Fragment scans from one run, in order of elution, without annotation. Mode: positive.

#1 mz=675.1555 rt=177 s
big peaks (above 50% of base peak) | 675.159
mid-size peaks (10-50%) | 127.040,329.084,349.137
small peaks (below 10%) | 177.053,193.061,219.065,223.127,245.115,350.125,354.029,370.094,439.050,485.077,524.098,533.096,615.140,622.247

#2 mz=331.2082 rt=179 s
big peaks (above 50% of base peak) | 331.212
mid-size peaks (10-50%) | 287.109,301.141,303.013,313.060,317.069,322.113,329.193
small peaks (below 10%) | 105.030,147.034,149.053,158.108,158.932,238.140,263.017,301.125,306.044,318.050

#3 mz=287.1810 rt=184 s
big peaks (above 50% of base peak) | 287.182
mid-size peaks (10-50%) | 189.090,226.044
small peaks (below 10%) | 111.116,228.038,284.881

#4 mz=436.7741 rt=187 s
big peaks (above 50% of base peak) | 89.061,133.085,177.111,199.124
mid-size peaks (10-50%) | 80.054,124.080,127.042,135.116,164.102,166.090,188.105,221.137,243.145,252.202,265.167,283.175,375.132,435.251

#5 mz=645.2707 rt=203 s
big peaks (above 50% of base peak) | 645.275
mid-size peaks (10-50%) | 483.218
small peaks (below 10%) | 140.986,181.036,203.047,208.138,217.128,281.177,282.169,294.957,311.149,338.035,361.088,484.173,484.227,567.207,588.111,604.981

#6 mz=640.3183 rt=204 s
big peaks (above 50% of base peak) | 281.171
mid-size peaks (10-50%) | 282.181,483.231,590.891,637.182
small peaks (below 10%) | 133.090,161.133,178.076,207.065,208.097,279.040,285.235,300.186,316.057,319.994,365.112,553.732,568.691

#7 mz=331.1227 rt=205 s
big peaks (above 50% of base peak) | 331.121
mid-size peaks (10-50%) | 132.982,156.055,250.095
small peaks (below 10%) | 83.048,85.026,107.089,133.088,134.113,178.076,191.076,201.008,225.013,277.079,283.091,311.055,312.935,329.212

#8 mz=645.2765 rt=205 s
big peaks (above 50% of base peak) | 645.271
mid-size peaks (10-50%) | 483.224,501.173,509.205,551.528,551.655,630.153,642.255
small peaks (below 10%) | 122.035,158.106,177.061,257.196,282.180,311.038,368.116,393.041,402.253,579.279

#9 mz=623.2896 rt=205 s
big peaks (above 50% of base peak) | 281.174
mid-size peaks (10-50%) | 166.053,187.113,250.069,282.181,289.052,289.115,473.252,540.996,552.611,571.788,604.313
small peaks (below 10%) | 115.036,173.137,185.130,201.038,422.146,572.163

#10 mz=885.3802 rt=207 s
big peaks (above 50% of base peak) | 885.375
mid-size peaks (10-50%) | 118.068,146.061,261.120,330.145
small peaks (below 10%) | 173.063,177.056,182.083,201.048,204.088,217.137,271.129,276.104,332.145,375.171,425.213,566.938,847.128

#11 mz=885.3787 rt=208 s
big peaks (above 50% of base peak) | 885.384
mid-size peaks (10-50%) | 869.357
small peaks (below 10%) | 148.074,157.096,183.107,185.093,217.138,265.078,287.172,522.236,565.733,618.905,680.183,701.283,747.237,763.777,786.293,882.391

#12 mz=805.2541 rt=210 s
big peaks (above 50% of base peak) | 497.145
mid-size peaks (10-50%) | 149.057,177.054,179.032,281.054,287.046,498.150,521.137,539.155,722.139
small peaks (below 10%) | 145.020,337.120,495.127,564.162,625.182,657.181,659.201,803.306

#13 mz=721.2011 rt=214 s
big peaks (above 50% of base peak) | 207.066
mid-size peaks (10-50%) | 147.045,175.039,208.068
small peaks (below 10%) | 101.057,123.113,129.058,177.046,197.131,244.091,316.048,355.670,362.095,414.128,625.160,627.599,672.662,705.343

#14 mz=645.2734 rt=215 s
big peaks (above 50% of base peak) | 645.271
mid-size peaks (10-50%) | 172.053,254.106,303.126,339.030,376.663,407.006,508.562
small peaks (below 10%) | 174.040,215.104,227.051,285.127,327.108,357.164,377.653,474.530,482.990,543.282

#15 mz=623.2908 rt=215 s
big peaks (above 50% of base peak) | 281.174
mid-size peaks (10-50%) | 101.020,112.083,244.994,282.185,299.192,300.186,310.174,349.128,379.077,405.226,517.315
small peaks (below 10%) | 105.020,152.991,163.059,207.130,290.251,376.666

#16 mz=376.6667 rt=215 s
big peaks (above 50% of base peak) | 376.666
mid-size peaks (10-50%) | 181.043
small peaks (below 10%) | 127.045,224.095,225.067,227.125,259.098,267.101,275.890,295.091,301.081,314.146,315.141,317.659,325.148,333.173,355.664,367.664

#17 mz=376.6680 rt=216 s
big peaks (above 50% of base peak) | 376.667
mid-size peaks (10-50%) | 123.126,151.069,256.102,327.656,354.655
small peaks (below 10%) | 148.074,177.992,197.036,234.983,292.135,311.069,326.651,335.143,346.152,355.165,367.660,367.709

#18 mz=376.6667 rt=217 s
big peaks (above 50% of base peak) | 376.667
mid-size peaks (10-50%) | 183.223,354.657
small peaks (below 10%) | 97.028,171.882,213.083,255.104,328.168,332.147,355.656,357.129

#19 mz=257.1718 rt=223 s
big peaks (above 50% of base peak) | 257.172
mid-size peaks (10-50%) | 239.141
small peaks (below 10%) | 83.094,135.116,142.934,146.106,147.046,199.956,211.129,212.088,221.148,223.137,227.058

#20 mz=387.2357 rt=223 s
big peaks (above 50% of base peak) | 387.232
small peaks (below 10%) | 109.101,133.081,140.070,149.094,177.053,177.975,199.133,247.131,263.004,269.124,274.168,355.055,385.155,385.221

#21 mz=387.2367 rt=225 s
big peaks (above 50% of base peak) | 387.236
mid-size peaks (10-50%) | 223.142
small peaks (below 10%) | 127.042,149.009,189.044,191.061,207.066,248.089,269.142,273.114,292.127,303.096,316.919,327.000,327.098,369.264,371.229

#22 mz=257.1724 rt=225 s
big peaks (above 50% of base peak) | 257.173
mid-size peaks (10-50%) | 134.039,223.045,236.067
small peaks (below 10%) | 91.038,98.972,105.026,186.005,190.954,207.158,229.116,239.148,239.165,248.876

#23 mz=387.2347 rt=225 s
big peaks (above 50% of base peak) | 387.235
small peaks (below 10%) | 85.028,124.121,149.009,180.956,185.132,232.968,233.068,243.128,329.192,359.192,385.292

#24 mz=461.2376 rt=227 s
big peaks (above 50% of base peak) | 281.173
mid-size peaks (10-50%) | 95.087,119.075,193.162,282.173,284.779,329.106,402.102
small peaks (below 10%) | 162.055,166.091,172.125,187.112,190.131,207.141,215.164,300.004,447.044,452.160

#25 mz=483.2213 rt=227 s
big peaks (above 50% of base peak) | 483.216
mid-size peaks (10-50%) | 293.138,370.979,391.665,481.012
small peaks (below 10%) | 105.032,121.100,167.109,181.049,217.155,237.193,257.147,287.128,313.119,352.174,361.201,367.044,408.877

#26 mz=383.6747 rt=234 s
big peaks (above 50% of base peak) | 383.676
mid-size peaks (10-50%) | 374.672
small peaks (below 10%) | 136.069,168.073,173.015,194.073,218.097,225.133,272.123,313.131,316.660,327.857,351.674,368.669,369.167,369.688,375.173,376.246

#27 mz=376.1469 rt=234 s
big peaks (above 50% of base peak) | 376.148
mid-size peaks (10-50%) | 130.063
small peaks (below 10%) | 135.089,164.040,170.057,185.078,195.041,208.090,216.123,222.104,269.102,271.096,279.148,282.109,284.032,285.090,291.005,364.159

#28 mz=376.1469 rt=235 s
big peaks (above 50% of base peak) | 376.147
mid-size peaks (10-50%) | 130.064
small peaks (below 10%) | 130.024,154.018,156.084,164.922,209.083,212.095,217.065,227.040,275.051,298.119,335.096,362.150,366.150,367.144,373.070,373.436

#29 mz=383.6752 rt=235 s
big peaks (above 50% of base peak) | 383.679
mid-size peaks (10-50%) | 130.069,251.075,259.126,260.322,304.136,338.104,349.239,374.670
small peaks (below 10%) | 231.017,248.106,276.175,288.147,292.109,332.056,338.159,359.078,368.672

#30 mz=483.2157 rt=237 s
big peaks (above 50% of base peak) | 483.217
mid-size peaks (10-50%) | 111.073,300.157,376.655
small peaks (below 10%) | 127.073,224.917,265.132,283.072,299.001,311.018,321.961,335.152,338.843,351.752,354.032,411.020,427.041,468.299

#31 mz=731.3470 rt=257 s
big peaks (above 50% of base peak) | 731.348
mid-size peaks (10-50%) | 177.135,253.185,271.207,346.911,404.078,448.206,729.756
small peaks (below 10%) | 118.944,145.099,162.126,167.070,205.124,259.110,270.175,271.171,489.206,668.112

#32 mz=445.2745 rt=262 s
big peaks (above 50% of base peak) | 445.277
mid-size peaks (10-50%) | 209.110,267.101,305.021,313.897,348.175,355.029
small peaks (below 10%) | 121.063,269.008,289.853,295.291,317.117,328.988,352.977,372.283,402.928,405.123,438.192

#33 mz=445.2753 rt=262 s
big peaks (above 50% of base peak) | 445.271
mid-size peaks (10-50%) | 243.150,443.285
small peaks (below 10%) | 234.182,260.918,275.084,286.002,295.008,304.129,321.921,358.043,368.082,392.145,399.064,403.428,407.184,415.028,421.002

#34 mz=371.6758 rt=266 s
big peaks (above 50% of base peak) | 371.675
mid-size peaks (10-50%) | 216.116,327.651,335.662,340.659,349.654,350.168
small peaks (below 10%) | 150.066,153.082,188.029,226.070,249.096,271.108,291.143,301.082,350.139,357.678,363.671

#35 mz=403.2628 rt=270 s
big peaks (above 50% of base peak) | 403.263
mid-size peaks (10-50%) | 271.085,275.919,401.253
small peaks (below 10%) | 81.032,134.092,177.123,189.058,228.909,306.902,316.003,334.947,341.234,349.782,360.655,387.127

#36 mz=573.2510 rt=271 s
big peaks (above 50% of base peak) | 573.247
mid-size peaks (10-50%) | 338.100,363.082,528.993,552.542
small peaks (below 10%) | 159.067,194.937,231.123,330.932,338.875,372.130,395.208,413.869,439.265,501.279,526.125,526.515,570.297

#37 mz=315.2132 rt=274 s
big peaks (above 50% of base peak) | 315.210
mid-size peaks (10-50%) | 263.163
small peaks (below 10%) | 93.065,119.046,128.065,149.060,158.931,215.045,219.898,246.179,266.909,313.192

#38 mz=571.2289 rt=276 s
big peaks (above 50% of base peak) | 571.229
mid-size peaks (10-50%) | 117.072,159.116,323.171,324.181,526.511,569.291
small peaks (below 10%) | 143.082,171.121,177.127,266.997,294.146,305.156,359.124,371.128,404.209,525.719,527.000

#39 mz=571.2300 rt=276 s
big peaks (above 50% of base peak) | 571.228
mid-size peaks (10-50%) | 159.117,221.071,229.124,323.169,324.170,338.156,339.905,359.952,453.947,498.499,511.249,523.195,526.504,527.024,528.306,547.028,569.312

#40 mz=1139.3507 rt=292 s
big peaks (above 50% of base peak) | 395.109
mid-size peaks (10-50%) | 396.112,767.233
small peaks (below 10%) | 365.060,380.090,397.114,768.235,769.238

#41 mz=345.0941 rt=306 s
big peaks (above 50% of base peak) | 98.970,175.036,214.144,229.910,240.229,250.931,259.062,269.031,298.932,301.071,312.060,316.048,330.070,343.146
mid-size peaks (10-50%) | 167.014,208.963,211.035,330.098

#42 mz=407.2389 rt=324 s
big peaks (above 50% of base peak) | 407.240
mid-size peaks (10-50%) | 177.113
small peaks (below 10%) | 146.986,158.010,172.994,274.151,281.059,283.051,316.049,333.014,375.093,377.020,384.892,387.675,401.470,405.140,405.204,405.237

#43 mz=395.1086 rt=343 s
big peaks (above 50% of base peak) | 158.933,210.994,294.949,365.054,393.002,393.211
mid-size peaks (10-50%) | 318.079,390.726,393.036

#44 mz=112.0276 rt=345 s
big peaks (above 50% of base peak) | 112.027
mid-size peaks (10-50%) | 75.013,84.013,88.003,93.019,99.022
small peaks (below 10%) | 97.007

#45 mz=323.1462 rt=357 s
big peaks (above 50% of base peak) | 323.144
mid-size peaks (10-50%) | 304.165
small peaks (below 10%) | 123.048,158.126,256.943,264.990,302.937

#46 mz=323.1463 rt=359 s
big peaks (above 50% of base peak) | 143.020,169.079,181.042,194.960,222.062,257.983
mid-size peaks (10-50%) | 245.137,269.049

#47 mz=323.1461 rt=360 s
big peaks (above 50% of base peak) | 323.145
mid-size peaks (10-50%) | 217.086
small peaks (below 10%) | 214.988,219.050,220.886,228.948,232.966,233.054,243.126,249.030,258.006,267.038,273.015,285.282,304.061,321.162

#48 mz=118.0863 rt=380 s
big peaks (above 50% of base peak) | 118.085
mid-size peaks (10-50%) | 76.936

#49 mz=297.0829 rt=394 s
big peaks (above 50% of base peak) | 283.032
mid-size peaks (10-50%) | 139.116,191.090,228.026,228.997,233.996,236.048,251.151,265.026,267.002,267.020,267.998,280.804,281.057,282.052,284.041,285.022,297.083

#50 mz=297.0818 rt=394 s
big peaks (above 50% of base peak) | 266.996,281.050,283.031
mid-size peaks (10-50%) | 97.063,196.971,207.031,210.991,225.008,225.041,229.003,240.056,250.934,250.994,267.997,282.051,283.168,284.030,295.202

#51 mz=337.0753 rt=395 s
big peaks (above 50% of base peak) | 337.074
small peaks (below 10%) | 196.035,205.039,228.029,229.073,246.071,249.948,262.995,280.948,281.056,314.878,319.031,321.213,335.184,335.311

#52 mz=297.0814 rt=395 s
big peaks (above 50% of base peak) | 266.995,282.051,283.033,284.039
mid-size peaks (10-50%) | 113.999,135.081,221.100,225.043,227.967,229.008,232.930,249.005,250.940,266.959,267.998,269.996,280.204,281.048

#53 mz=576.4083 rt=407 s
big peaks (above 50% of base peak) | 576.415
mid-size peaks (10-50%) | 121.065,179.158,186.953,209.115,277.216,313.059,321.241,398.933,446.269,466.213,506.845,510.264,517.989,527.008,544.330,559.388,568.090

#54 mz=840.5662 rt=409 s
big peaks (above 50% of base peak) | 840.575
mid-size peaks (10-50%) | 89.062,121.065,133.085,147.078,159.965,175.097,177.113,265.164,306.255,354.227,463.030,522.224,568.277,605.004,666.288,823.529,824.573

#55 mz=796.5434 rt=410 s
big peaks (above 50% of base peak) | 796.540
mid-size peaks (10-50%) | 87.043,149.096,156.096,158.971,175.095,262.221,290.807,296.881,329.007,375.222,407.086,432.853,518.858,520.471,729.402,768.455,780.488

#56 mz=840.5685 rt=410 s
big peaks (above 50% of base peak) | 840.573
mid-size peaks (10-50%) | 133.086,149.094,259.199,419.235,689.030
small peaks (below 10%) | 87.041,177.120,221.130,269.179,356.958,370.169,537.133,566.343,732.772,779.429,823.546,824.534

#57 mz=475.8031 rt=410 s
big peaks (above 50% of base peak) | 89.059
mid-size peaks (10-50%) | 133.083,159.100,177.109,221.136,239.140,243.102,261.132,283.182,304.723,314.352,321.248,384.093,398.259,419.252,457.302,467.293,471.918

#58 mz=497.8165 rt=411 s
big peaks (above 50% of base peak) | 133.085
mid-size peaks (10-50%) | 89.059,134.091,177.112,188.099,199.124,210.115,221.138,239.149,254.143,305.155,315.219,326.202,337.726,481.264,489.301,489.801,490.304

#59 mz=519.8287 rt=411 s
big peaks (above 50% of base peak) | 89.059,133.085
mid-size peaks (10-50%) | 166.095,178.115,188.105,191.105,210.115,221.136,232.130,254.136,303.252,326.206,393.211,451.226,503.298,508.835,511.325,511.805

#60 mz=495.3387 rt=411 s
big peaks (above 50% of base peak) | 89.059,133.085,493.312
mid-size peaks (10-50%) | 80.054,152.125,177.111,199.122,210.110,221.138,232.132,243.152,326.210,345.749,349.193,370.240,481.258,486.824,489.306

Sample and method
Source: Citrus sinensis
Acquired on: maXis 4G
Extract: ethanol (100%)
Material: leaf
Project: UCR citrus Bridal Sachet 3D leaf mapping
